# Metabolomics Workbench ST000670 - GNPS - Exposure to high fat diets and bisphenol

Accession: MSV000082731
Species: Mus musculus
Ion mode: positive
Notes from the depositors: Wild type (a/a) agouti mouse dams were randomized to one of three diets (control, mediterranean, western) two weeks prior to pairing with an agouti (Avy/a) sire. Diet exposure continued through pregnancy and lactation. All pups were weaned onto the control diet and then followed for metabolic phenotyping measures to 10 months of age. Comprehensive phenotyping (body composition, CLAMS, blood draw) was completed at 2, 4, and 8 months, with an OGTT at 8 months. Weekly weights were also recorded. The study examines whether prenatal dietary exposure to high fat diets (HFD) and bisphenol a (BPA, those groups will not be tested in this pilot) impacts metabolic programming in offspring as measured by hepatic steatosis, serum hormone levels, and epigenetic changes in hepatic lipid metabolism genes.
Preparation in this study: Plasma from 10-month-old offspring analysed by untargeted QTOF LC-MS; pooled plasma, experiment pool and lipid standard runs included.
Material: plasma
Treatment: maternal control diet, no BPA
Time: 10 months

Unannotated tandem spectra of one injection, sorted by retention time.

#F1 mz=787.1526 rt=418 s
<pre>
86.0977  36
125.0001  79
184.0730  999
184.9605  49
185.0755  184
784.0780  36
785.0802  87
</pre>

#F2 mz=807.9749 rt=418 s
<pre>
125.0002  31
184.0733  839
185.0764  111
603.5331  70
625.5156  233
749.5078  315
786.5996  545
787.6022  999
788.6053  149
</pre>

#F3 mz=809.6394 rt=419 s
<pre>
146.9810  45
184.0732  999
604.5351  75
625.5148  102
626.5179  305
649.5147  43
749.5074  122
750.5097  462
773.5062  41
786.5975  301
787.6021  95
806.9988  33
</pre>

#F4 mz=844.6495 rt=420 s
<pre>
184.0730  150
786.5994  999
813.6128  190
844.6517  174
</pre>

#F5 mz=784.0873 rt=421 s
<pre>
184.0725  999
185.0762  39
774.5976  967
782.5722  35
</pre>

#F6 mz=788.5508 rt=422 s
<pre>
184.0733  999
185.0762  395
186.0776  154
786.0782  90
</pre>

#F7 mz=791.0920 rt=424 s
<pre>
184.0727  160
185.0757  57
186.0775  66
341.3046  100
627.5316  999
768.5523  467
</pre>

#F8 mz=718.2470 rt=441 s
<pre>
184.0735  107
263.2393  34
329.2172  45
335.2613  42
337.2740  999
339.2883  71
515.4097  143
532.4456  36
599.5014  634
617.5130  438
634.5387  588
</pre>

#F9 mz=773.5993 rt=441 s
<pre>
184.0731  999
185.0762  74
725.5093  40
762.6007  372
763.6044  46
766.6065  48
770.6021  62
</pre>

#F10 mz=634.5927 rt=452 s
<pre>
133.0852  60
143.0162  19
177.1124  24
239.1486  233
311.2572  20
313.2724  154
329.2127  86
337.2751  57
339.2885  45
361.2746  30
421.3517  18
435.3640  20
515.4103  259
532.4381  65
599.4992  73
617.4435  19
617.5099  57
634.5967  999
</pre>

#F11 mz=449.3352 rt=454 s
<pre>
59.0627  456
301.1428  61
391.2786  61
391.2893  42
413.2657  999
449.3340  203
</pre>

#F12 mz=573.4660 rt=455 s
<pre>
59.0628  999
301.1408  85
391.2784  49
413.2670  951
418.4492  126
431.4013  51
449.3377  196
449.3637  52
478.2960  81
478.3176  81
478.3487  229
478.3883  587
478.4040  121
478.5004  108
573.4684  946
</pre>

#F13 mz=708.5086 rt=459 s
<pre>
439.2003  88
495.2649  377
551.3271  406
607.3902  467
663.4542  859
708.5108  999
</pre>

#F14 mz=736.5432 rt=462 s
<pre>
74.0970  52
685.4328  999
701.4091  263
701.5046  30
736.5398  607
</pre>

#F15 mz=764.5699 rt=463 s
<pre>
101.1073  8
102.1280  104
184.0724  65
185.0756  11
579.5333  45
607.3886  8
663.4501  25
751.5578  11
758.5644  188
762.1257  6
764.5762  999
</pre>

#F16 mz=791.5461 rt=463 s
<pre>
129.1017  145
184.0729  59
579.5338  56
663.4564  35
764.5785  999
791.5487  232
</pre>

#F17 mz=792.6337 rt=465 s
<pre>
129.1017  36
184.0722  68
389.3050  240
392.2892  79
597.4841  40
639.5732  108
641.5121  54
721.4741  51
780.5833  999
792.6260  847
</pre>

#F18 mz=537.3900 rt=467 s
<pre>
219.0529  8
391.2768  51
391.2914  11
391.3158  5
436.3381  76
436.3599  17
461.3029  46
478.3250  12
478.3534  44
478.3839  126
478.4077  35
478.4287  12
537.3950  999
</pre>

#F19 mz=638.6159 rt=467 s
<pre>
59.0623  100
264.2676  648
282.2789  104
292.2998  108
338.2764  105
339.2878  75
340.2909  85
341.2933  102
478.3907  70
537.3974  482
537.4775  128
562.5574  999
580.5424  294
580.5709  90
603.5242  502
620.5889  127
621.3058  141
638.6154  693
</pre>

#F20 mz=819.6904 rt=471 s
<pre>
184.0717  68
385.2716  47
413.2663  28
414.2640  27
420.3210  23
429.2403  15
636.6238  57
641.5825  18
663.5680  20
732.5910  13
745.4800  20
760.6191  128
761.5445  19
761.5848  43
782.5836  46
804.5829  420
819.6880  999
</pre>

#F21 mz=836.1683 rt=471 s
<pre>
184.0725  56
652.5974  694
653.5993  446
760.6160  83
776.5893  943
777.5938  999
819.6889  415
836.1656  31
</pre>

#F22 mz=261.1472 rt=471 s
<pre>
98.9758  999
99.9803  590
141.0084  421
177.0056  157
177.0375  471
</pre>

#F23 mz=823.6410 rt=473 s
<pre>
184.0722  136
626.5832  171
750.5749  286
809.6481  999
810.6531  33
823.6356  990
</pre>

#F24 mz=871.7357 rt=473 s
<pre>
184.0725  307
688.5662  34
750.5741  60
809.6482  154
811.6519  59
812.5638  95
813.6822  999
823.6364  932
835.6578  46
836.6697  33
871.7368  254
</pre>

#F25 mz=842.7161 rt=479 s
<pre>
832.6616  999
842.7120  160
</pre>

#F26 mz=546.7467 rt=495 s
<pre>
133.0840  250
183.2106  110
261.1484  312
276.1702  478
360.1656  103
371.2489  183
385.2585  160
403.2360  136
419.2465  277
419.2852  167
419.3120  250
419.3526  999
427.3088  518
473.4008  413
475.4108  148
487.4514  120
529.3703  320
529.4611  787
</pre>

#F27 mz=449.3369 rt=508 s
<pre>
59.0623  999
149.0235  64
195.0169  45
219.0558  70
279.0936  178
279.1576  50
449.3387  540
</pre>

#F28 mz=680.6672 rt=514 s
<pre>
59.0621  84
252.2674  42
264.2672  400
282.2804  71
439.1994  39
495.2635  164
551.3267  222
607.3890  254
612.6034  94
630.6166  878
644.5978  82
648.5648  104
648.6254  207
663.4520  999
680.6636  569
</pre>

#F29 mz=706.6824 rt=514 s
<pre>
59.0623  121
383.1344  12
439.2021  22
495.2627  88
551.3250  94
604.5999  23
607.3908  136
630.6146  50
647.5315  19
648.6349  23
663.4509  326
680.3566  19
680.4879  35
680.5604  36
680.5960  26
680.6649  197
689.5837  23
706.6787  999
</pre>

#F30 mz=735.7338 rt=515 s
<pre>
88.1127  287
184.0721  159
185.0762  34
264.2676  44
282.2786  38
630.6140  184
648.6289  120
653.5510  26
663.4543  59
675.4398  33
680.6713  41
689.5858  26
706.5260  68
706.6013  51
706.6772  839
718.5303  31
735.7313  999
</pre>
